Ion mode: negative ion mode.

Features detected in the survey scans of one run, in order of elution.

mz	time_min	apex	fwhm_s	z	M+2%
690.634	9.59	2.0e0	3	-	-
275.017	9.59	2.0e0	5	-	-
103.920	9.61	1.7e1	19	-	-
134.983	9.61	1.6e1	7	-	-
216.851	9.61	7.1e0	4	-	-
129.937	9.61	2.0e0	2	-	-
146.937	9.61	1.3e1	5	-	-
123.907	9.61	4.1e0	4	-	-
1347.146	9.61	3.0e0	4	-	-
168.837	9.62	1.1e1	4	-	-
135.899	9.62	1.0e1	5	-	-
143.863	9.62	9.4e0	4	-	-
127.937	9.62	4.6e0	5	-	-
118.929	9.63	1.1e1	3	-	-
300.778	9.63	2.0e0	3	-	-
137.008	9.64	4.0e1	30	-	-
117.928	9.64	2.4e1	14	-	-
134.890	9.64	1.9e1	4	-	-
339.191	9.64	1.1e1	4	-	-
155.868	9.64	5.1e0	6	-	-
100.931	9.65	3.2e1	2	-	-
195.810	9.65	1.8e1	8	-	-
145.935	9.65	9.1e0	5	-	-
176.846	9.66	7.1e0	6	-	-
148.898	9.66	3.0e0	4	-	-
125.927	9.67	1.6e1	4	-	-
188.890	9.68	4.3e0	4	-	-
165.832	9.68	4.1e0	5	-	-
207.833	9.69	1.2e1	6	-	-
199.850	9.70	1.0e1	8	-	-
274.788	9.70	3.0e0	5	-	-
135.897	9.71	9.1e0	4	-	-
325.191	9.71	3.0e0	4	-	-
162.837	9.72	2.4e1	15	-	-
117.925	9.72	2.1e1	6	-	-
114.934	9.72	1.4e1	3	-	-
118.991	9.72	1.1e1	5	-	-
425.081	9.72	2.0e0	5	-	-
406.271	9.72	6.1e0	4	-	-
608.577	9.72	2.0e0	4	-	-
112.988	9.73	5.1e0	5	-	-
183.014	9.74	1.6e1	5	-	-
159.863	9.74	1.5e1	11	-	-
134.986	9.74	1.1e1	8	-	-
218.866	9.74	7.8e0	6	-	-
157.866	9.74	5.5e0	4	-	-
205.837	9.75	1.3e1	13	-	-
164.833	9.75	5.1e0	6	-	-
352.836	9.75	4.1e0	5	-	-
127.869	9.76	2.8e1	17	-	-
405.258	9.76	1.4e1	5	-	-
137.006	9.77	4.1e1	37	-	-
172.829	9.77	1.2e1	7	-	-
103.919	9.77	1.2e1	11	-	-
122.891	9.77	7.1e0	6	-	-
100.933	9.78	2.5e1	13	-	-
144.920	9.78	9.5e0	5	-	-
173.870	9.79	1.5e1	4	-	-
174.872	9.79	1.2e1	5	-	-
217.856	9.79	1.0e1	4	-	-
178.975	9.79	1.0e1	3	-	-
161.866	9.79	1.0e1	5	-	-
118.902	9.79	8.6e0	6	-	-
368.973	9.80	2.7e1	4	-	-
168.833	9.80	1.2e1	3	-	-
207.836	9.81	9.9e0	5	-	-
171.885	9.81	7.1e0	3	-	-
160.843	9.82	2.7e1	9	-	-
524.746	9.83	2.0e0	5	-	-
405.263	9.83	1.9e1	17	-	-
146.934	9.83	1.4e1	4	-	-
183.011	9.84	1.5e1	5	-	-
122.889	9.84	5.8e0	4	-	-
705.496	9.84	2.0e0	4	-	-
162.982	9.85	1.1e1	7	-	-
178.978	9.85	1.1e1	4	-	-
190.920	9.85	7.1e0	4	-	-
172.830	9.86	1.4e1	6	-	-
118.927	9.86	1.0e1	4	-	-
101.922	9.86	3.0e0	5	-	-
266.139	9.86	3.0e0	4	-	-
197.805	9.87	2.7e1	7	-	-
195.806	9.87	2.2e1	4	-	-
141.861	9.87	1.0e1	7	-	-
143.861	9.87	8.3e0	3	-	-
102.948	9.88	2.3e1	16	-	-
368.973	9.89	2.1e1	4	-	-
190.835	9.89	5.1e0	3	-	-
178.837	9.89	4.1e0	5	-	-
103.920	9.89	1.5e1	15	-	-
173.874	9.89	1.1e1	3	-	-
134.986	9.89	1.0e1	5	-	-
101.935	9.89	8.0e0	3	-	-
206.971	9.90	1.9e1	7	-	-
174.823	9.90	9.1e0	4	-	-
151.879	9.90	8.9e0	4	-	-
101.945	9.90	5.6e0	5	-	-
724.549	9.90	2.0e0	3	-	-
141.869	9.91	1.1e1	4	-	-
179.845	9.91	6.1e0	4	-	-
377.797	9.91	2.0e0	4	-	-
170.831	9.92	1.7e1	3	-	-
161.856	9.92	1.3e1	6	-	-
217.868	9.92	6.1e0	4	-	-
160.842	9.93	2.9e1	11	-	-
485.267	9.93	1.4e1	7	-	-
118.931	9.93	1.0e1	7	-	-
114.935	9.94	1.1e1	7	-	-
129.868	9.94	6.9e0	8	-	-
124.893	9.94	3.0e0	2	-	-
117.926	9.95	2.4e1	4	-	-
118.994	9.95	1.0e1	6	-	-
1021.378	9.95	2.0e0	4	-	-
134.987	9.96	9.1e0	4	-	-
209.836	9.96	6.1e0	3	-	-
118.004	9.96	3.0e0	3	-	-
168.838	9.98	1.4e1	8	-	-
178.974	9.98	1.2e1	5	-	-
162.835	9.99	2.2e1	4	-	-
114.929	9.99	1.5e1	4	-	-
145.920	9.99	1.2e1	4	-	-
128.881	9.99	3.0e0	8	-	-
902.466	9.99	3.0e0	5	-	-
134.889	10.00	1.7e1	6	-	-
216.859	10.00	7.1e0	3	-	-
112.983	10.00	4.1e0	3	-	-
146.899	10.00	4.1e0	4	-	-
168.834	10.00	1.2e1	6	-	-
151.919	10.00	2.0e0	6	-	-
157.860	10.01	1.0e1	5	-	-
144.917	10.02	1.0e1	4	-	-
101.934	10.02	8.5e0	3	-	-
187.977	10.02	5.1e0	4	-	-
159.868	10.05	2.0e1	4	-	-
146.936	10.05	1.4e1	13	-	-
206.974	10.05	1.3e1	6	-	-
207.843	10.05	1.2e1	8	-	-
153.869	10.05	1.2e1	6	-	-
198.869	10.05	6.1e0	3	-	-
187.851	10.05	6.1e0	3	-	-
100.930	10.06	2.5e1	4	-	-
199.851	10.06	1.1e1	5	-	-
126.876	10.08	5.1e0	5	-	-
114.935	10.09	1.2e1	9	-	-
127.872	10.10	2.7e1	11	-	-
135.898	10.10	1.1e1	12	-	-
165.853	10.10	5.1e0	6	-	-
182.896	10.11	4.1e0	4	-	-
127.867	10.11	2.6e1	16	-	-
125.924	10.11	1.7e1	7	-	-
311.158	10.11	6.1e0	3	-	-
112.983	10.13	8.1e0	6	-	-
123.899	10.14	7.1e0	4	-	-
154.936	10.14	4.1e0	5	-	-
197.807	10.15	3.0e1	7	-	-
117.924	10.15	2.2e1	12	-	-
162.981	10.15	1.6e1	15	-	-
150.904	10.15	5.1e0	3	-	-
216.863	10.16	6.1e0	4	-	-
155.865	10.16	4.5e0	4	-	-
206.971	10.16	1.5e1	7	-	-
378.774	10.16	5.1e0	5	-	-
206.830	10.16	4.1e0	6	-	-
145.931	10.17	1.1e1	5	-	-
352.853	10.17	4.1e0	4	-	-
146.931	10.18	9.8e0	5	-	-
195.917	10.18	3.0e0	5	-	-
134.898	10.19	1.4e1	4	-	-
265.149	10.19	1.0e1	4	-	-
124.893	10.19	6.1e0	7	-	-
126.880	10.19	5.1e0	4	-	-
174.830	10.20	8.1e0	5	-	-
160.844	10.21	2.3e1	3	-	-
207.834	10.21	1.2e1	5	-	-
141.871	10.21	7.2e0	4	-	-
113.918	10.21	3.0e0	5	-	-
118.999	10.22	6.2e0	6	-	-
153.866	10.22	4.9e0	5	-	-
178.978	10.23	9.1e0	6	-	-
112.986	10.23	8.1e0	3	-	-
168.833	10.24	1.4e1	5	-	-
164.832	10.24	1.1e1	5	-	-
114.933	10.25	1.7e1	8	-	-
197.803	10.26	2.8e1	5	-	-
339.200	10.26	1.9e1	7	-	-
185.870	10.26	3.0e0	5	-	-
201.796	10.27	4.3e0	3	-	-
195.804	10.27	2.0e1	3	-	-
134.982	10.27	1.2e1	4	-	-
206.969	10.28	1.6e1	5	-	-
144.920	10.28	8.3e0	4	-	-
118.992	10.28	6.1e0	5	-	-
405.261	10.29	2.4e1	8	-	-
187.856	10.29	6.1e0	5	-	-
179.835	10.29	4.1e0	8	-	-
141.867	10.30	1.6e1	4	-	-
693.545	10.30	3.0e0	5	-	-
110.946	10.31	3.0e0	8	-	-
117.928	10.32	2.0e1	4	-	-
485.278	10.32	1.0e1	3	-	-
